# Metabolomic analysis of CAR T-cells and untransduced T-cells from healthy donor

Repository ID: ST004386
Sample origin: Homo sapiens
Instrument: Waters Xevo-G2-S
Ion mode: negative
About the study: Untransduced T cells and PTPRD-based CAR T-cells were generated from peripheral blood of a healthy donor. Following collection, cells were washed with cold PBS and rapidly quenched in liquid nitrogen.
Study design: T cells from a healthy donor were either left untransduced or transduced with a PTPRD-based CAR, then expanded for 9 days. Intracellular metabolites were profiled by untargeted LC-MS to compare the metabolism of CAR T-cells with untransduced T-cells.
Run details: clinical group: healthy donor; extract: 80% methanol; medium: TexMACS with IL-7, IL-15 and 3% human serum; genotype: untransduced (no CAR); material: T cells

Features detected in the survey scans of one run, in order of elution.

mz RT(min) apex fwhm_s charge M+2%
232.935 3.89 8.1e3 6 - -
235.931 3.89 5.4e3 7 - -
308.908 3.89 4.4e3 4 - -
340.876 3.89 3.9e3 25 - -
308.127 3.91 5.3e3 6 - -
1303.696 3.95 2.7e4 4 2 -
225.050 3.96 1.2e4 6 - -
145.055 3.96 3.9e3 4 - -
171.017 3.98 2.8e4 9 1 -
372.913 4.02 2.7e4 4 - -
502.872 4.02 2.4e4 6 - -
121.034 4.02 2.4e4 4 - -
440.902 4.02 2.1e4 4 - -
191.952 4.02 1.8e4 4 - -
180.921 4.02 1.5e4 4 - -
136.938 4.02 1.4e4 5 - -
508.890 4.02 1.4e4 4 - -
150.955 4.02 1.2e4 4 - -
308.916 4.02 8.7e3 6 - -
176.964 4.02 7.2e3 14 - -
278.919 4.02 6.7e3 8 - -
418.907 4.02 4.3e3 12 - -
405.156 4.03 2.8e4 5 - -
306.945 4.04 8.8e3 424 - -
152.985 4.04 3.8e3 9 - -
655.910 4.04 3.7e3 57 - -
166.923 4.06 5.9e3 19 - -
254.941 4.08 6.6e3 23 - -
255.062 4.08 5.0e3 4 - -
1060.960 4.09 1.7e4 5 2 -
1072.449 4.09 6.3e3 4 - -
386.885 4.09 4.5e3 112 - -
316.895 4.11 5.2e3 68 - -
172.995 4.13 1.1e4 8 - -
806.154 4.13 7.7e3 12 1 -
784.172 4.15 3.3e4 11 1 9
183.099 4.15 2.7e4 4 - -
357.091 4.15 2.5e4 3 - -
295.118 4.15 2.2e4 3 1 -
409.113 4.15 2.1e4 4 - -
425.083 4.15 1.5e4 3 - -
477.103 4.15 1.1e4 3 - -
471.087 4.15 9.4e3 3 - -
178.059 4.15 8.2e3 6 - -
188.099 4.16 3.4e4 4 - -
196.018 4.16 6.5e3 7 - -
407.166 4.21 4.8e3 5 - -
339.176 4.23 2.7e4 4 - -
181.054 4.25 1.3e4 4 - -
165.025 4.25 1.3e4 5 - -
121.034 4.25 1.2e4 5 - -
159.072 4.25 1.1e4 5 - -
254.996 4.25 9.1e3 5 - -
215.098 4.25 3.8e3 9 - -
241.078 4.27 3.7e3 9 - -
259.021 4.28 2.7e4 6 - -
129.060 4.28 1.7e4 6 - -
197.048 4.28 1.6e4 6 - -
261.096 4.28 1.4e4 7 - -
243.040 4.28 7.1e3 6 - -
327.011 4.28 6.2e3 6 - -
281.107 4.28 5.5e3 5 - -
204.964 4.28 5.2e3 149 - -
388.984 4.28 4.1e3 4 - -
353.155 4.30 7.9e3 7 - -
254.940 4.30 5.9e3 11 - -
782.157 4.30 4.5e3 14 - -
1231.661 4.32 9.3e3 4 - -
406.915 4.33 6.9e3 71 1 -
517.194 4.35 1.7e4 4 - -
385.885 4.35 9.4e3 228 - -
256.962 4.39 7.9e3 435 - -
243.050 4.39 4.3e3 5 - -
172.963 4.42 4.6e3 47 - -
439.832 4.42 4.2e3 146 - -
241.126 4.44 6.1e3 5 - -
165.025 4.45 5.3e3 4 - -
260.939 4.45 5.0e3 52 - -
213.029 4.49 7.3e3 5 - -
329.085 4.49 6.1e3 6 - -
244.890 4.49 3.8e3 129 - -
1262.974 4.51 9.0e3 6 - -
254.937 4.51 6.6e3 14 - -
1263.309 4.51 5.8e3 6 - -
420.907 4.51 3.7e3 8 - -
1262.638 4.52 9.8e3 7 - -
240.922 4.52 7.5e3 12 - -
547.225 4.52 7.5e3 4 - -
321.866 4.52 4.3e3 173 - -
262.940 4.52 4.2e3 60 - -
152.983 4.52 3.9e3 15 - -
228.974 4.54 5.1e3 10 - -
178.984 4.56 5.5e3 214 - -
186.943 4.56 4.5e3 11 - -
216.930 4.56 4.3e3 74 - -
215.099 4.57 4.9e3 16 - -
156.960 4.59 8.2e3 480 - -
251.068 4.61 4.2e3 4 - -
159.071 4.63 3.7e3 9 - -
374.233 4.64 2.2e4 4 - -
